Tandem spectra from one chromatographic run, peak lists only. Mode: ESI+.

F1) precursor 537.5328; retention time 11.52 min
<peaks>
282.278=100
281.294=31
299.304=22
537.533=7
254.246=3
310.308=2
</peaks>

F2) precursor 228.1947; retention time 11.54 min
<peaks>
95.085=100
175.147=83
109.101=65
81.070=43
193.158=37
83.085=36
97.101=28
133.101=27
119.085=24
228.195=18
147.117=16
163.964=15
151.148=14
111.080=14
211.168=12
93.069=11
123.116=10
107.085=9
105.069=9
97.065=9
149.132=8
116.951=8
137.096=8
134.962=7
121.101=7
117.959=6
85.065=6
118.967=6
</peaks>

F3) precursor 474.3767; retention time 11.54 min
<peaks>
231.158=100
135.116=55
153.127=44
259.189=22
163.111=13
107.085=10
81.070=10
121.101=10
97.065=9
95.085=8
181.158=7
163.147=7
181.122=6
93.070=6
185.153=6
173.132=6
145.101=5
109.101=5
83.085=4
217.142=4
79.054=4
111.080=3
85.065=3
177.163=3
97.101=3
213.148=3
245.174=3
83.049=2
</peaks>

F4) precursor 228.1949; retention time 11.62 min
<peaks>
95.085=100
175.147=74
109.101=58
81.070=42
193.158=34
83.085=33
163.964=25
97.101=25
119.085=20
133.100=19
228.195=15
147.116=13
211.168=13
116.951=12
151.147=12
93.070=11
117.959=9
97.064=8
118.967=8
111.080=8
137.096=8
123.116=7
210.184=7
134.962=7
105.069=7
123.080=6
186.980=6
149.132=4
</peaks>

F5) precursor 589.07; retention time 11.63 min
<peaks>
131.049=100
103.054=16
427.007=10
276.903=10
557.048=8
150.103=6
121.064=5
452.986=4
529.055=1
</peaks>

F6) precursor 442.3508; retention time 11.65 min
<peaks>
144.065=100
176.091=58
116.070=55
84.044=41
158.081=27
98.060=21
159.065=7
95.085=4
442.348=3
109.101=2
97.101=2
83.085=1
382.328=1
85.101=1
410.325=1
81.070=1
</peaks>

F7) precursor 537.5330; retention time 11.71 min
<peaks>
282.278=100
281.294=30
299.304=19
537.532=7
310.309=2
</peaks>

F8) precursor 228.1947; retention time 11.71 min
<peaks>
95.085=100
175.147=73
109.101=66
81.070=38
193.158=36
83.085=36
97.101=30
133.101=22
119.085=18
147.116=15
228.195=14
116.951=13
163.964=13
151.148=13
93.070=11
211.168=10
137.096=9
107.085=9
111.080=9
123.080=8
97.064=8
149.132=7
85.064=7
117.959=6
135.116=6
91.054=6
134.961=6
118.967=5
</peaks>

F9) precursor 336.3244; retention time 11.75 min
<peaks>
95.085=100
81.070=91
319.298=81
109.101=63
83.085=53
97.101=49
336.326=46
301.287=43
123.117=33
135.116=32
121.101=25
133.100=25
111.116=21
161.132=20
119.085=19
147.116=19
93.070=18
107.085=17
137.132=16
100.075=15
97.064=15
175.147=15
149.132=14
114.091=14
105.069=14
163.147=11
79.054=10
91.054=10
</peaks>

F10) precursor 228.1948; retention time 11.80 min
<peaks>
95.085=100
175.147=85
109.101=63
83.085=39
81.070=39
193.158=30
97.101=30
133.100=26
119.085=22
163.965=17
147.116=16
228.195=16
111.080=12
151.147=12
93.069=11
149.132=10
211.168=10
116.951=10
137.096=9
123.116=8
135.116=8
97.064=8
121.101=7
105.069=7
111.116=6
107.085=6
79.054=6
117.959=6
</peaks>

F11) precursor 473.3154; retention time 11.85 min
<peaks>
361.191=100
305.128=48
417.253=33
249.066=31
473.315=8
</peaks>

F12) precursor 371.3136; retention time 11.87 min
<peaks>
147.064=100
129.054=84
101.059=57
111.044=53
83.049=6
91.057=2
285.010=1
162.828=1
296.262=1
</peaks>

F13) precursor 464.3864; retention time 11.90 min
<peaks>
91.054=100
464.386=91
181.100=25
120.080=15
106.065=12
166.076=5
383.902=1
179.085=1
91.910=1
211.863=1
</peaks>

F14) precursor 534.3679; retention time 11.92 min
<peaks>
377.186=100
433.248=58
321.123=46
489.310=43
265.061=27
</peaks>

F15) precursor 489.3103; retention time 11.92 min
<peaks>
377.186=100
321.123=57
265.061=46
433.248=29
489.309=4
</peaks>

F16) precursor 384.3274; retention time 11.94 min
<peaks>
384.326=100
319.298=89
95.085=87
81.070=78
97.101=49
109.101=47
83.085=44
336.324=37
301.288=32
123.116=31
147.116=28
121.101=28
107.085=27
135.116=26
161.131=14
149.132=14
367.303=12
338.342=10
114.091=10
137.132=10
128.107=9
100.075=9
133.100=9
111.116=9
361.025=8
93.070=8
175.147=8
91.911=7
</peaks>

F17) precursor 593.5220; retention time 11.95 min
<peaks>
593.525=100
198.184=58
197.200=41
395.360=21
378.334=13
310.307=13
575.516=11
377.351=10
180.174=7
163.147=3
81.070=3
181.157=3
309.324=2
327.335=2
91.911=2
293.151=2
95.085=2
360.123=2
216.194=2
83.085=2
261.891=2
460.270=2
360.324=2
93.070=1
</peaks>

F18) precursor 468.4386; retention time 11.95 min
<peaks>
228.195=100
175.147=62
193.158=48
95.085=42
109.101=32
211.168=19
83.085=19
97.101=17
81.070=16
133.100=14
119.085=13
151.147=12
147.116=10
93.069=9
210.183=7
111.080=7
105.069=6
137.095=6
135.116=6
111.116=6
229.179=5
107.085=5
123.117=5
97.064=5
91.054=3
149.132=2
121.101=2
254.210=2
</peaks>

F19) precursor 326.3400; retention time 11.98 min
<peaks>
326.340=100
261.894=17
256.263=16
221.068=4
</peaks>

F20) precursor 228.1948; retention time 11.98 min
<peaks>
95.085=100
175.147=70
109.101=56
83.085=35
81.070=33
193.157=31
97.101=28
133.101=22
163.964=22
119.085=17
111.080=13
93.069=12
228.195=12
116.951=11
147.116=10
151.147=10
117.959=9
107.085=9
105.069=9
137.095=9
211.168=8
85.065=8
149.132=8
97.064=8
134.962=7
135.116=7
127.050=6
118.967=6
</peaks>

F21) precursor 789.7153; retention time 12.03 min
<peaks>
789.718=100
197.201=47
198.185=39
377.350=12
394.379=10
771.699=9
715.508=7
213.267=6
754.759=6
316.141=6
339.302=5
376.836=5
230.803=5
</peaks>

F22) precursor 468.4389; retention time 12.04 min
<peaks>
228.195=100
175.147=73
226.179=66
95.085=40
193.158=37
109.101=27
97.101=26
211.168=24
83.085=23
81.070=18
147.116=16
180.174=15
133.100=11
151.148=10
210.185=9
119.085=8
229.179=6
111.080=6
121.101=5
111.116=5
367.272=5
97.064=5
163.147=5
245.173=4
93.069=4
135.116=4
107.085=4
212.201=4
</peaks>

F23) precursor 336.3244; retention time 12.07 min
<peaks>
95.085=100
81.070=94
319.298=78
109.101=61
83.085=61
97.101=51
301.287=43
123.116=38
121.101=34
336.324=34
133.101=29
135.116=25
111.116=22
107.085=21
119.085=21
147.116=21
161.132=18
93.069=17
149.132=17
100.075=17
175.147=16
105.070=15
137.132=15
114.091=14
111.080=14
97.065=14
91.054=13
79.054=13
</peaks>

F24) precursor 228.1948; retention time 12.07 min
<peaks>
95.085=100
175.147=72
109.101=65
81.070=40
83.085=36
193.158=31
97.101=28
133.101=21
119.085=17
163.965=17
147.116=14
228.195=13
93.070=13
116.951=12
111.080=11
151.147=11
211.168=10
123.116=9
105.070=9
137.096=9
97.064=8
135.116=7
118.967=7
117.959=6
85.065=6
149.132=6
107.085=6
134.962=6
</peaks>

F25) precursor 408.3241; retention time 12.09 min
<peaks>
408.324=100
91.054=91
181.100=31
106.065=12
120.080=12
222.221=2
301.286=2
233.263=2
88.966=2
</peaks>

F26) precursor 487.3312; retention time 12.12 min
<peaks>
375.207=100
319.144=45
431.269=33
263.082=26
487.331=8
</peaks>

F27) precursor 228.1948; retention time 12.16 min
<peaks>
95.085=100
175.147=82
109.101=74
83.085=40
81.070=40
193.158=36
163.964=31
97.101=29
133.101=23
119.085=22
116.951=21
151.147=16
147.116=15
228.196=15
118.967=14
123.117=12
111.080=11
117.959=11
211.168=11
93.070=11
134.962=10
137.095=9
97.065=8
107.085=8
105.070=8
149.132=7
135.116=7
85.065=6
</peaks>

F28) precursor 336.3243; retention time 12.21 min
<peaks>
95.085=100
81.070=98
319.298=87
109.101=75
83.085=70
97.101=55
336.324=51
123.116=48
301.287=47
121.101=34
135.116=26
161.132=22
111.117=20
175.148=16
133.101=12
147.117=12
114.091=11
137.132=11
119.085=9
107.085=9
149.132=8
139.112=8
100.076=8
91.054=7
105.069=7
189.163=7
93.070=7
97.064=7
</peaks>

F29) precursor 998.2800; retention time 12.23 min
<peaks>
355.068=100
91.057=92
299.060=91
359.027=87
285.008=66
167.054=33
429.086=32
371.101=27
225.042=23
223.063=17
373.079=17
303.018=16
149.044=15
268.977=15
239.094=12
281.049=11
344.973=10
341.016=5
114.073=4
283.029=4
297.081=4
342.997=4
445.114=3
324.985=3
897.536=3
227.020=3
447.343=3
426.065=3
</peaks>

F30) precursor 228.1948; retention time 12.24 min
<peaks>
95.085=100
175.147=82
109.101=72
81.070=40
193.158=37
83.085=34
97.101=33
163.964=32
133.101=21
228.195=20
116.951=19
119.085=16
117.959=14
151.147=14
93.070=13
147.116=13
134.961=12
211.167=10
123.116=10
118.967=10
111.080=9
149.132=9
186.980=9
105.069=8
137.096=7
123.080=7
97.064=7
107.085=6
</peaks>

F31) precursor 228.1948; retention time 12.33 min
<peaks>
95.085=100
175.147=72
109.101=69
163.964=45
81.070=38
83.085=34
193.158=31
97.101=28
116.951=26
133.101=23
119.085=18
117.959=18
134.962=18
228.195=18
118.967=16
137.095=13
93.069=11
147.116=11
211.169=11
151.147=11
111.080=10
97.064=8
105.069=8
149.132=8
186.980=8
123.116=7
121.101=7
135.116=7
</peaks>

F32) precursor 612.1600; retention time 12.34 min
<peaks>
299.060=100
355.068=47
225.042=34
223.063=32
285.009=17
91.057=16
297.081=15
281.049=10
283.029=8
227.021=7
373.080=6
268.978=5
371.099=4
303.019=2
311.312=2
225.021=2
322.076=2
114.072=1
274.068=1
177.903=1
</peaks>

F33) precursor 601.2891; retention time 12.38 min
<peaks>
415.092=100
91.054=19
219.988=16
298.034=15
270.039=4
324.036=4
191.993=4
158.060=3
323.030=2
220.111=1
</peaks>

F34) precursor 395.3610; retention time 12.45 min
<peaks>
395.362=100
377.351=71
360.324=25
361.308=20
236.200=19
378.335=14
95.085=14
81.070=12
253.226=12
168.174=8
121.100=7
109.101=7
107.085=7
197.200=6
333.314=6
93.070=6
135.116=5
105.070=4
343.297=4
83.085=4
97.101=4
79.054=3
133.100=3
119.085=3
163.147=3
350.341=3
123.116=2
91.054=2
</peaks>

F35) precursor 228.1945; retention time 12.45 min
<peaks>
95.085=100
175.147=76
109.101=65
163.964=41
81.070=41
83.085=39
193.158=26
97.101=23
116.951=23
133.101=18
119.085=17
118.967=17
134.961=16
228.196=15
117.959=14
147.116=13
151.148=12
93.069=11
111.080=10
107.085=9
137.095=9
211.168=9
135.116=8
97.064=8
121.100=8
141.983=7
91.054=7
119.974=7
</peaks>

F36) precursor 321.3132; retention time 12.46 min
<peaks>
321.314=100
83.085=36
97.101=34
95.085=34
81.070=33
303.302=25
109.101=17
111.117=17
135.116=16
121.100=12
123.116=12
149.132=10
79.054=3
93.069=3
137.132=3
107.085=3
85.101=2
151.148=2
97.065=2
172.100=2
85.064=2
</peaks>

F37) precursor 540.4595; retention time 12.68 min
<peaks>
313.272=100
228.195=30
175.148=16
95.085=16
109.101=12
193.158=10
81.070=10
83.085=8
210.184=7
97.101=6
85.101=5
211.169=5
257.246=4
111.116=3
133.100=2
151.147=2
107.085=2
123.116=2
119.085=1
111.080=1
229.180=1
97.064=1
93.069=1
529.898=1
103.075=1
372.687=1
91.914=1
165.163=1
</peaks>

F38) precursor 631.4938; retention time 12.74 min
<peaks>
474.311=100
530.374=47
586.436=47
418.249=40
362.187=25
306.123=9
250.062=1
</peaks>

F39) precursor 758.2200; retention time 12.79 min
<peaks>
299.060=100
359.027=38
91.057=37
167.055=33
239.094=24
225.042=16
149.044=15
344.975=14
355.068=13
281.050=10
429.087=10
415.033=9
285.008=7
221.083=7
283.030=6
503.109=4
342.993=3
303.016=2
268.976=2
373.081=2
114.073=2
341.016=2
447.094=2
700.444=2
305.843=2
140.917=1
202.170=1
</peaks>

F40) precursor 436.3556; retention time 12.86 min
<peaks>
91.054=100
436.355=80
181.100=27
120.080=16
106.065=12
166.077=4
95.085=2
179.085=1
268.262=1
</peaks>

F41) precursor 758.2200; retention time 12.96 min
<peaks>
299.060=100
359.027=36
167.055=35
91.057=33
239.094=26
225.042=17
149.044=16
344.975=14
415.035=13
355.069=12
281.049=11
429.087=10
221.083=8
285.009=7
503.104=7
283.028=5
227.021=3
342.995=3
114.073=3
341.018=3
268.978=2
324.984=2
303.019=2
418.993=2
223.062=2
373.078=2
295.101=1
</peaks>

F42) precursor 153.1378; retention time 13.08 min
<peaks>
153.138=100
89.002=13
112.017=6
98.007=5
117.959=5
101.011=3
135.969=3
140.975=2
79.996=1
118.967=1
</peaks>

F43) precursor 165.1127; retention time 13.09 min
<peaks>
165.113=100
148.086=66
83.060=58
124.086=24
107.060=23
123.091=3
147.091=2
</peaks>

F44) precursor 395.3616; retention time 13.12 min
<peaks>
395.362=100
197.200=64
377.351=47
180.174=5
198.184=4
163.148=2
81.070=1
124.112=1
95.085=1
83.085=1
121.101=1
107.085=1
93.070=1
97.101=1
</peaks>

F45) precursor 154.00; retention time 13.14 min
<peaks>
101.011=100
90.000=56
89.002=33
110.016=32
99.006=30
130.988=21
113.016=19
112.966=18
119.957=18
98.007=17
117.959=17
135.969=16
148.977=14
137.967=12
112.978=12
112.018=12
89.962=10
95.060=5
142.972=5
130.966=5
130.977=5
102.010=5
140.974=4
109.076=4
140.868=3
141.977=3
89.950=3
107.972=3
</peaks>

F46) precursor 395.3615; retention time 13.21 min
<peaks>
395.362=100
197.200=61
377.351=46
180.174=6
198.184=3
163.148=3
138.128=1
81.070=1
83.085=1
93.069=1
97.101=1
</peaks>

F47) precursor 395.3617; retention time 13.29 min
<peaks>
395.362=100
197.200=72
377.352=53
180.174=6
198.185=3
121.100=2
326.286=2
163.148=2
335.209=2
137.057=2
124.112=1
104.130=1
</peaks>

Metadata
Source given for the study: environmental samples
Instrument: Q Exactive
Study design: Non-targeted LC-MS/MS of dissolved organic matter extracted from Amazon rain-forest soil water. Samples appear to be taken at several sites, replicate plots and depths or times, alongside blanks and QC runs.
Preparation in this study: Soil water solid phase extraction (PPL), eluted with methanol; reverse phase C18 LC-MS/MS, Q Exactive, positive electrospray.
This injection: material: soil dissolved organic matter; setting: Amazon rain-forest soil; method: C18 reverse phase, positive mode, Q Exactive; extract: solid phase extraction (PPL), methanol
Project: Soil DOM
